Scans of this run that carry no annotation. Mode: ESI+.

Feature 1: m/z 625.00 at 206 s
84.9602 4
91.0551 6
108.0818 5
115.0546 4
120.0810 7
121.0908 7
122.0964 4
123.0821 9
135.0812 6
136.0766 9
137.0833 4
160.1124 5
162.0925 5
163.0745 6
174.1495 4
191.0817 5
192.1408 13
201.0481 4
206.1544 5
220.1343 14
265.1236 14
279.0953 5
347.1234 5
349.1844 100
350.1882 15
365.1595 5
394.2323 14
506.3329 5

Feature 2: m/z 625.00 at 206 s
84.9604 10
91.0543 13
105.0705 10
108.0813 13
115.0550 10
120.0812 17
121.0897 14
123.0811 17
135.0810 15
136.0761 21
146.0956 10
160.1118 11
162.0923 12
163.0748 12
177.0951 10
191.0820 14
192.1402 28
201.0474 10
202.1230 10
220.1342 36
265.1220 20
279.0962 11
347.1233 12
349.1841 100
350.1886 15
392.2159 10
394.2312 37
506.3316 12

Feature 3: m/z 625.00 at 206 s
84.9604 25
91.0544 35
108.0818 30
120.0813 44
121.0892 32
123.0825 40
135.0815 39
136.0768 50
137.0842 25
146.0965 25
160.1113 26
162.0921 27
174.1479 24
191.0816 39
192.1400 64
202.1239 25
206.1550 27
220.1342 82
238.1452 27
243.0889 25
265.1225 27
279.0956 25
303.1431 24
347.1227 40
349.1841 76
392.2157 24
394.2317 100
506.3321 32

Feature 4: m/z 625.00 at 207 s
84.9600 25
91.0551 37
105.0704 24
108.0812 31
112.1126 24
120.0808 43
121.0908 44
122.0969 25
123.0819 35
135.0808 31
136.0759 56
146.0974 25
150.0927 23
160.1120 24
162.0921 30
191.0819 61
192.1398 70
202.1233 28
206.1545 26
220.1342 94
238.1443 27
303.1412 25
347.1225 64
349.1839 25
370.1424 26
392.2159 30
394.2320 100
506.3323 33

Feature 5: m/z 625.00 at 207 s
84.9605 21
91.0546 30
108.0816 32
112.1125 22
120.0808 43
121.0903 55
122.0966 24
123.0814 29
135.0811 26
136.0763 58
137.0841 30
148.0764 24
150.0919 23
158.0969 22
162.0916 32
191.0820 78
192.1401 94
201.0475 21
206.1544 25
220.1342 100
279.0960 28
307.1285 21
325.1411 21
347.1225 85
370.1428 25
392.2155 33
394.2314 96
506.3327 32

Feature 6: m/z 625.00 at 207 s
91.0547 22
108.0813 25
112.1128 17
115.0550 16
120.0810 33
121.0895 43
122.0969 19
123.0819 22
135.0810 21
136.0761 52
137.0838 28
148.0760 20
158.0969 16
162.0920 27
173.0724 18
191.0824 60
192.1395 98
206.1547 22
220.1344 100
221.1369 17
222.1493 15
238.1446 19
279.0951 16
347.1225 58
370.1418 15
392.2164 35
394.2321 77
506.3324 23

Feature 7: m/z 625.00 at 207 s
91.0546 22
108.0811 22
112.1127 16
120.0807 34
121.0901 45
122.0965 19
123.0813 21
135.0815 17
136.0761 48
137.0844 27
148.0760 20
150.0924 16
158.0967 16
159.1044 17
160.1120 17
162.0924 28
191.0822 39
192.1394 100
206.1544 27
220.1342 98
221.1350 16
222.1487 17
238.1450 18
347.1225 38
392.2162 49
394.2318 83
395.2338 17
506.3328 23

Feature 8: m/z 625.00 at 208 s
84.9605 17
91.0549 23
96.0447 17
108.0818 23
112.1125 18
120.0809 38
121.0895 49
122.0960 20
123.0808 20
135.0813 18
136.0762 44
137.0839 26
148.0767 17
158.0961 15
159.1051 21
160.1115 18
162.0917 22
191.0822 22
192.1397 81
206.1547 41
220.1342 84
222.1493 18
279.0942 16
347.1221 20
392.2156 51
394.2315 100
395.2349 20
506.3317 27

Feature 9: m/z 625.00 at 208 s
84.9601 14
91.0544 18
96.0449 15
108.0812 19
112.1125 16
115.0550 13
120.0809 32
121.0896 46
122.0961 20
123.0810 19
135.0805 16
136.0761 31
158.0959 14
159.1044 18
160.1114 16
162.0914 16
173.0721 14
192.1396 45
201.0479 14
206.1550 35
220.1340 47
222.1493 17
279.0941 17
370.1417 17
392.2156 32
394.2317 100
395.2338 19
506.3316 27

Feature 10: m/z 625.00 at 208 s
84.9603 13
91.0546 19
96.0450 16
108.0817 17
112.1123 14
114.0926 15
120.0809 31
121.0892 46
122.0964 17
123.0804 18
135.0809 18
136.0767 24
158.0965 13
159.1045 13
160.1110 14
173.0710 13
192.1392 22
201.0483 15
206.1546 26
220.1343 24
222.1498 18
275.1467 15
279.0968 16
370.1422 23
392.2148 18
394.2316 100
395.2324 20
506.3325 32

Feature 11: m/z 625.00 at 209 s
84.9601 13
91.0545 18
96.0454 17
107.0505 12
108.0815 18
112.1125 13
114.0920 12
120.0811 28
121.0894 50
122.0955 14
123.0811 18
135.0813 15
136.0759 20
173.0736 19
177.0959 12
184.0743 12
201.0476 13
206.1540 14
220.1337 13
222.1499 19
275.1468 12
279.0950 16
303.1421 14
370.1409 29
394.2315 100
395.2345 21
479.2841 17
506.3318 31

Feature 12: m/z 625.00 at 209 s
77.0394 10
84.9602 11
91.0544 13
96.0449 16
108.0813 16
112.1128 10
114.0917 11
115.0543 10
120.0809 26
121.0898 52
122.0958 14
123.0813 15
130.0664 10
135.0813 13
136.0762 17
173.0717 18
184.0744 14
201.0466 11
222.1501 16
279.0956 13
303.1417 13
370.1417 27
394.2321 100
395.2356 20
433.2041 10
479.2847 19
506.3317 24
539.2682 11

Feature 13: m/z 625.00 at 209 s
77.0393 8
84.9606 9
91.0545 11
96.0454 17
108.0818 14
112.1129 9
114.0921 10
120.0809 20
121.0892 31
122.0960 10
123.0812 11
130.0640 8
135.0817 11
136.0763 11
173.0720 14
184.0747 12
222.1494 11
266.1835 9
279.0949 9
287.1120 7
303.1418 10
370.1418 13
394.2320 100
395.2350 19
433.2059 9
479.2843 14
506.3314 20
539.2693 7

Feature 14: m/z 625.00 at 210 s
84.9598 6
91.0544 8
96.0450 13
107.0502 7
108.0812 9
112.1123 7
114.0920 9
120.0806 16
121.0891 19
122.0962 6
123.0808 9
135.0800 7
136.0763 7
173.0720 7
184.0746 8
222.1493 6
266.1836 10
279.0948 7
289.1615 6
303.1418 7
370.1405 6
394.2315 100
395.2343 21
433.2051 7
471.3544 6
479.2845 9
506.3309 16
539.2670 6

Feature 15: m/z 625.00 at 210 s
91.0546 7
96.0451 11
107.0500 8
108.0815 8
112.1128 6
114.0919 8
120.0806 14
121.0894 14
122.0970 6
123.0804 9
131.0747 8
135.0815 8
136.0762 7
174.0917 6
184.0741 6
206.1542 6
266.1838 9
279.0955 7
287.1105 6
289.1621 8
303.1423 7
394.2322 100
395.2348 19
433.2057 6
471.3551 6
479.2846 6
506.3322 18
539.2676 6

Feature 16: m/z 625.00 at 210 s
91.0546 9
96.0454 9
107.0499 10
108.0812 9
112.1127 7
114.0919 9
120.0805 14
121.0900 15
123.0806 11
131.0739 12
135.0813 10
136.0760 7
165.0919 8
174.0926 10
177.0943 7
201.0475 7
206.1541 8
208.1346 7
239.1274 8
266.1835 8
279.0942 8
289.1627 11
303.1417 9
394.2316 100
395.2343 21
433.2048 8
471.3553 7
506.3315 20

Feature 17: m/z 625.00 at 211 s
84.9605 9
91.0548 13
95.0859 10
105.0703 9
107.0505 12
108.0813 10
112.1121 10
114.0921 11
120.0804 18
121.0900 16
123.0811 15
130.0652 10
131.0741 18
135.0809 12
136.0763 10
146.0964 10
174.0927 14
208.1342 9
239.1264 10
253.1422 9
289.1629 13
303.1428 12
394.2319 100
395.2346 20
407.2623 10
433.2057 11
506.3317 25
539.2689 9

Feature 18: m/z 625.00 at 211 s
84.9600 10
91.0545 15
107.0500 11
108.0815 10
112.1125 13
114.0920 10
120.0808 17
121.0890 15
123.0805 15
130.0644 13
131.0736 22
135.0809 12
136.0770 12
146.0962 12
174.0920 17
208.1341 10
220.1336 10
239.1270 13
253.1420 11
279.0963 10
289.1628 14
303.1414 14
394.2313 100
395.2334 20
407.2617 12
433.2053 11
506.3319 29
539.2664 10

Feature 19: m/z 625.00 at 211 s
91.0544 14
105.0703 10
108.0808 10
112.1124 12
114.0916 11
115.0542 11
120.0807 17
121.0896 14
123.0809 16
130.0657 11
131.0742 23
135.0812 15
136.0764 12
146.0960 11
174.0912 16
220.1342 10
221.1181 10
239.1265 13
253.1412 11
287.1107 11
289.1633 14
303.1419 17
394.2318 100
395.2338 19
407.2622 11
433.2043 11
506.3315 30
539.2666 11

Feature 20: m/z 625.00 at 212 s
84.9604 11
91.0546 16
108.0815 10
112.1124 12
114.0917 12
115.0544 11
120.0812 17
121.0897 12
123.0798 17
130.0654 11
131.0745 23
135.0806 13
136.0761 12
146.0963 12
174.0917 16
208.1337 11
220.1341 12
239.1272 13
253.1411 10
279.0952 12
287.1106 14
289.1628 17
303.1424 19
394.2315 100
395.2336 19
433.2045 11
506.3316 36
539.2674 11

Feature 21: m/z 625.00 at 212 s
91.0548 15
105.0702 11
112.1128 13
114.0920 12
115.0546 11
120.0807 17
121.0904 11
123.0806 18
130.0633 11
131.0745 23
135.0799 12
136.0749 12
146.0965 11
152.0689 12
174.0920 16
208.1342 17
220.1337 14
239.1268 14
253.1412 11
279.0963 13
287.1107 17
289.1634 23
303.1429 22
394.2316 100
395.2340 19
407.1893 11
433.2058 14
506.3318 38

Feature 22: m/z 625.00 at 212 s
91.0548 14
105.0703 10
112.1123 12
114.0918 11
115.0547 11
120.0804 17
123.0813 16
130.0650 12
131.0743 23
135.0812 12
136.0756 13
146.0966 12
152.0700 10
174.0922 15
208.1341 16
220.1340 12
239.1264 13
253.1415 13
279.0959 12
287.1112 19
289.1633 29
303.1420 23
394.2316 100
395.2347 21
407.1900 15
433.2046 15
471.3551 11
506.3321 36

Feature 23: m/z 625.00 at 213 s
91.0546 11
109.0668 8
112.1123 9
114.0918 11
120.0811 14
121.0898 9
123.0813 15
130.0652 11
131.0734 22
135.0816 11
136.0757 9
146.0962 9
152.0690 9
174.0916 15
208.1335 11
220.1341 11
239.1260 9
253.1411 14
279.0953 9
287.1107 14
289.1633 25
303.1417 15
394.2315 100
395.2345 20
407.1903 13
433.2049 12
471.3545 10
506.3318 30

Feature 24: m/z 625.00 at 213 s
91.0549 8
109.0671 6
112.1124 6
114.0918 9
115.0544 6
120.0808 10
123.0812 9
130.0644 11
131.0738 20
134.0613 6
135.0811 8
136.0769 6
146.0964 8
167.0621 6
174.0919 14
253.1419 10
279.0950 6
287.1115 9
289.1630 14
303.1418 7
393.2070 6
394.2318 100
395.2350 21
407.1895 11
433.2055 8
471.3556 7
506.3320 23
507.3363 6

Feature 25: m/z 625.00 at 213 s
91.0548 7
107.0510 5
112.1125 6
114.0921 10
115.0546 5
120.0810 8
121.0888 5
123.0814 8
130.0639 9
131.0742 18
134.0608 7
135.0812 7
136.0773 5
146.0967 7
167.0619 7
174.0919 13
253.1425 7
279.0963 5
287.1108 6
289.1635 7
324.2339 5
393.2099 9
394.2318 100
395.2347 20
407.1897 10
471.3554 6
506.3323 22
507.3360 6

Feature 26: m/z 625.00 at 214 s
84.9602 5
91.0546 8
107.0505 5
109.0665 5
112.1121 6
114.0919 10
115.0547 6
120.0807 9
121.0887 6
123.0818 9
130.0644 10
131.0737 17
134.0608 10
135.0806 7
136.0762 5
146.0966 7
167.0620 10
174.0918 12
279.0949 5
287.1115 6
324.2331 9
393.2101 16
394.2316 100
395.2352 20
407.1899 12
471.3556 8
506.3318 26
507.3361 7

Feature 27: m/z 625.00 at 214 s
84.9600 6
91.0545 9
107.0496 6
112.1128 8
114.0919 9
115.0550 6
120.0804 11
121.0901 8
122.0970 6
123.0811 11
130.0659 7
131.0744 13
134.0604 11
135.0801 7
146.0966 6
167.0623 13
174.0917 10
184.0747 6
279.0968 6
306.2239 6
324.2339 14
393.2104 34
394.2314 100
395.2344 19
407.1895 17
471.3556 8
506.3322 36
507.3355 10

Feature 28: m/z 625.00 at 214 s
77.0394 8
84.9602 8
91.0547 13
108.0814 8
112.1126 9
114.0920 9
115.0546 8
120.0808 14
121.0889 11
123.0810 12
127.0549 7
131.0757 12
134.0603 10
135.0816 10
136.0759 7
167.0623 17
174.0915 8
184.0742 8
279.0952 8
306.2227 8
324.2334 19
393.2098 68
394.2303 100
395.2332 20
407.1893 27
471.3543 8
506.3318 54
507.3345 14

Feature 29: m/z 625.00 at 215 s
91.0549 13
105.0705 7
108.0817 6
109.0660 7
112.1127 8
114.0918 7
115.0546 6
120.0806 13
121.0880 8
123.0817 13
127.0563 7
135.0818 7
136.0763 6
160.1126 6
167.0621 16
184.0738 8
201.0484 6
279.0969 7
306.2232 8
324.2337 18
393.2101 100
394.2291 88
395.2318 17
407.1895 27
409.1861 8
471.3548 7
506.3317 54
507.3345 13

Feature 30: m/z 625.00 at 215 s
84.9599 5
91.0548 8
105.0699 5
108.0812 5
112.1125 6
114.0920 5
115.0549 5
120.0803 10
121.0894 8
123.0810 10
127.0563 5
128.0642 5
134.0973 6
135.0803 6
139.0757 5
167.0617 12
184.0743 7
279.0954 6
306.2220 6
324.2338 15
393.2097 100
394.2284 74
395.2318 13
407.1890 19
409.1848 6
471.3539 7
506.3319 46
507.3346 12

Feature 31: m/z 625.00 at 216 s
91.0547 6
114.0924 6
120.0811 8
121.0892 6
123.0811 7
127.0563 5
134.0976 4
139.0766 4
140.0501 5
160.1123 4
167.0615 12
184.0746 6
190.1590 4
228.1593 4
279.0963 4
306.2235 6
324.2347 15
393.2101 100
394.2291 83
395.2320 15
407.1894 12
407.2626 6
409.1847 6
410.1998 4
471.3548 9
479.2838 4
506.3324 56
507.3350 15

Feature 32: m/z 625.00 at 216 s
91.0547 5
112.1125 4
114.0919 5
120.0806 6
121.0905 6
123.0808 7
127.0562 6
128.0659 4
133.0874 4
140.0496 6
167.0614 16
184.0732 5
228.1603 5
303.1427 4
306.2233 7
323.2386 4
324.2343 17
393.2099 100
394.2284 78
395.2312 15
407.1892 11
407.2619 5
409.1835 6
410.1982 4
471.3551 7
479.2847 5
506.3319 55
507.3350 14

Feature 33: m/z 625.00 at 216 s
91.0548 5
112.1125 4
114.0915 4
120.0811 6
123.0814 6
127.0562 5
133.0868 4
135.0821 4
140.0504 6
167.0616 15
184.0747 6
220.1344 4
228.1602 4
279.0959 4
306.2234 6
323.2385 3
324.2348 15
393.2101 100
394.2276 63
395.2315 11
407.1895 9
407.2632 4
409.1834 6
410.1984 3
471.3546 6
479.2841 5
506.3320 46
507.3347 11

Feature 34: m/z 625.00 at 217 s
91.0546 4
104.1073 3
112.1124 4
114.0922 3
120.0812 6
123.0809 5
127.0556 3
133.0862 4
135.0807 4
136.0760 3
140.0500 4
167.0619 13
184.0751 6
192.1024 3
201.0477 3
220.1339 4
295.1176 3
306.2231 4
324.2339 10
393.2100 100
394.2260 48
395.2296 8
407.1903 9
407.2630 3
409.1833 6
471.3552 5
506.3318 36
507.3344 9

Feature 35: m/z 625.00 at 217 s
84.9603 3
91.0550 5
108.0818 3
112.1125 4
114.0921 3
120.0812 6
123.0808 4
133.0868 4
135.0817 3
136.0766 4
140.0499 4
162.0917 3
167.0616 9
184.0740 6
192.1025 3
220.1338 5
279.0954 3
295.1171 3
324.2348 5
393.2101 100
393.4109 3
394.2245 40
395.2275 7
407.1900 9
409.1847 6
471.3550 4
506.3321 38
507.3354 10

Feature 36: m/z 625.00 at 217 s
84.9601 3
91.0549 5
108.0817 3
112.1127 4
115.0540 3
120.0808 7
123.0816 5
128.0666 3
133.0877 4
135.0818 4
136.0767 4
167.0630 6
177.0818 3
184.0746 6
192.1027 4
195.0937 3
220.1348 6
279.0938 3
295.1162 3
393.2099 100
393.4107 3
394.2246 41
395.2285 7
407.1887 9
409.1834 5
471.3552 3
506.3318 47
507.3350 12

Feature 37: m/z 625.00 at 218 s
84.9602 3
91.0546 5
104.1073 4
108.0818 3
112.1124 4
115.0546 3
120.0810 7
123.0820 5
133.0878 4
135.0815 4
136.0760 4
167.0629 4
177.0854 3
184.0740 7
192.1022 4
201.0476 3
210.1497 4
220.1334 6
266.1840 4
279.0946 3
393.2098 100
394.2264 53
395.2295 10
407.1897 9
409.1838 6
471.3543 3
506.3319 48
507.3350 12

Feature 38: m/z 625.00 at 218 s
84.9603 3
91.0544 4
104.1075 5
112.1124 3
115.0545 3
120.0808 6
123.0820 4
133.0869 3
134.0971 2
135.0818 4
136.0756 3
167.0640 3
184.0742 10
192.1020 3
210.1494 4
220.1339 6
266.1843 6
393.2099 100
393.4107 3
394.2277 65
395.2319 12
407.1895 10
407.2631 3
409.1838 6
410.1967 4
428.2050 4
506.3321 30
507.3354 7

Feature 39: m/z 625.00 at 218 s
89.0598 2
91.0549 3
104.1074 5
120.0809 4
123.0814 3
133.0873 4
135.0813 3
136.0757 2
184.0742 10
192.1030 2
210.1496 3
220.1340 4
266.1841 4
349.1831 2
393.2101 100
393.4110 4
394.2264 52
395.2303 9
407.1895 11
407.2625 2
408.1932 2
409.1840 5
410.1950 3
428.2056 4
506.3316 14
507.3354 3

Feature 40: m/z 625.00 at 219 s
89.0602 3
91.0545 2
104.1075 4
120.0812 3
123.0806 2
133.0865 5
135.0820 2
177.0823 2
184.0740 8
192.1020 2
210.1495 2
220.1343 6
266.1845 3
349.1839 3
393.2098 100
394.2259 47
395.2302 9
407.1893 13
407.2621 3
408.1935 2
409.1840 7
410.1940 3
428.2056 4
506.3315 9
507.3354 2

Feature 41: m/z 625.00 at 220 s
84.9601 3
91.0551 5
112.1133 4
115.0546 3
120.0805 6
123.0817 4
128.0651 3
135.0811 6
136.0768 5
137.0862 3
145.0612 3
174.0926 4
177.0796 4
184.0750 4
192.1025 6
220.1343 12
279.0957 3
289.1635 6
303.1419 4
393.2103 100
394.2177 22
395.2191 4
407.1895 8
409.1844 6
471.3557 5
493.3012 4
506.3322 18
507.3351 4

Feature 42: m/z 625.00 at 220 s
84.9603 9
91.0550 13
105.0703 8
112.1124 9
115.0544 9
120.0808 14
123.0810 10
128.0647 8
134.0968 7
135.0812 14
136.0767 11
145.0629 11
166.0558 7
192.1026 8
201.0473 8
220.1343 19
265.1063 7
279.0952 9
289.1631 15
303.1423 12
362.2410 7
393.2100 100
394.2170 22
407.1875 8
493.2993 11
506.3317 52
507.3351 14
583.2921 7

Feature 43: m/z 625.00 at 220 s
84.9604 17
91.0548 24
105.0707 14
112.1126 17
114.0921 11
115.0552 16
120.0810 34
123.0812 19
128.0654 13
134.0974 12
135.0816 29
136.0763 17
145.0620 16
149.0245 11
166.0546 13
174.1489 12
201.0482 14
220.1346 20
265.1063 12
279.0950 18
289.1634 29
303.1425 28
393.2095 64
394.2181 19
493.3004 20
506.3321 100
507.3346 23
583.2946 12

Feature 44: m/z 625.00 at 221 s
77.0390 10
84.9598 15
91.0548 20
105.0703 14
112.1124 16
115.0549 13
119.0854 11
120.0810 35
123.0817 20
128.0648 13
134.0976 11
135.0813 27
136.0760 15
145.0623 14
149.0242 10
166.0549 16
174.1479 11
201.0475 15
235.0965 12
273.1316 12
279.0945 15
289.1631 25
303.1427 30
393.2079 25
493.3003 21
506.3318 100
507.3334 26
583.2936 13

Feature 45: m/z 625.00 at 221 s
77.0393 11
84.9605 14
91.0544 21
97.0649 11
105.0702 11
112.1124 16
115.0548 14
120.0805 32
121.0932 14
123.0816 17
128.0663 11
135.0821 25
136.0758 11
149.0235 10
166.0550 12
174.1484 11
201.0473 13
273.1317 15
279.0956 16
289.1625 29
303.1419 25
347.1681 11
393.2014 16
493.2993 27
506.3318 100
507.3342 26
523.3093 10
583.2947 12

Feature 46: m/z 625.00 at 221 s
77.0391 8
84.9603 10
91.0546 14
97.0654 9
105.0710 8
112.1127 10
115.0550 8
120.0810 24
123.0822 14
128.0654 8
135.0815 15
136.0762 11
149.0246 10
166.0556 8
201.0484 10
235.0972 8
273.1315 11
279.0953 11
289.1634 25
301.1258 9
303.1427 15
347.1688 9
361.1482 8
393.2023 11
493.3009 29
506.3326 100
507.3351 26
583.2936 8

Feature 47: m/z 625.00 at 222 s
84.9600 5
91.0548 8
97.0658 6
105.0701 5
112.1125 7
114.0919 5
115.0551 6
120.0808 13
123.0805 7
128.0650 5
135.0805 7
136.0767 6
149.0240 5
174.1490 5
201.0476 5
273.1317 8
279.0948 6
289.1633 20
301.1264 8
303.1426 8
347.1685 5
361.1470 5
393.2026 7
477.2320 5
493.3001 19
506.3318 100
507.3346 26
583.2947 5

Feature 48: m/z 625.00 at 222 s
77.0391 4
84.9600 4
91.0549 6
97.0655 5
105.0704 5
112.1131 5
114.0917 4
115.0551 4
120.0809 10
123.0819 6
128.0653 4
135.0811 6
136.0774 4
149.0244 5
174.1483 4
201.0478 4
279.0945 5
289.1632 18
301.1270 8
303.1423 7
347.1685 5
393.2028 4
477.2319 4
493.2997 12
506.3322 100
507.3350 25
522.3038 4
583.2937 4

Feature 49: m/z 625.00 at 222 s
84.9601 5
91.0545 7
97.0656 6
105.0701 4
112.1127 5
115.0547 4
120.0806 11
123.0811 6
135.0814 7
136.0756 5
145.0623 4
149.0243 5
174.1482 4
201.0478 4
279.0950 5
289.1630 16
301.1262 6
303.1423 10
347.1685 6
348.1856 4
361.1497 5
477.2305 5
493.2999 10
506.3321 100
507.3350 26
508.3378 4
522.3035 4
583.2942 5

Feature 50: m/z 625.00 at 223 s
84.9600 6
91.0546 9
97.0658 8
105.0707 6
112.1123 8
120.0808 18
123.0811 9
135.0812 8
136.0765 6
138.0560 6
145.0627 7
149.0245 10
174.1485 6
201.0479 6
279.0950 7
289.1627 14
301.1253 6
303.1418 16
347.1687 10
348.1859 6
361.1476 7
421.2781 6
477.2299 8
493.3006 13
505.2997 7
506.3317 100
507.3352 26
583.2943 6

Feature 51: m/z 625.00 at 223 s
84.9602 9
91.0548 15
97.0655 15
105.0709 9
112.1124 12
115.0545 9
120.0814 34
122.0973 10
123.0819 14
135.0812 14
136.0767 10
145.0623 11
149.0242 13
201.0483 10
270.2065 11
279.0948 11
287.1121 9
289.1634 15
303.1421 24
347.1684 16
348.1871 10
361.1474 11
477.2310 14
493.3006 20
505.3006 17
506.3315 100
507.3340 24
583.2943 9

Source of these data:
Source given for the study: cover crops
Preparation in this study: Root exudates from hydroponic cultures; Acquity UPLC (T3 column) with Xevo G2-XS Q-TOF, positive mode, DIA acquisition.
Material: root exudate
Setting: hydroponic
Method: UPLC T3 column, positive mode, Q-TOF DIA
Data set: CoverCrop RootExudates LCMS/MS DIA
Keywords: cover crops, root exudates
MassIVE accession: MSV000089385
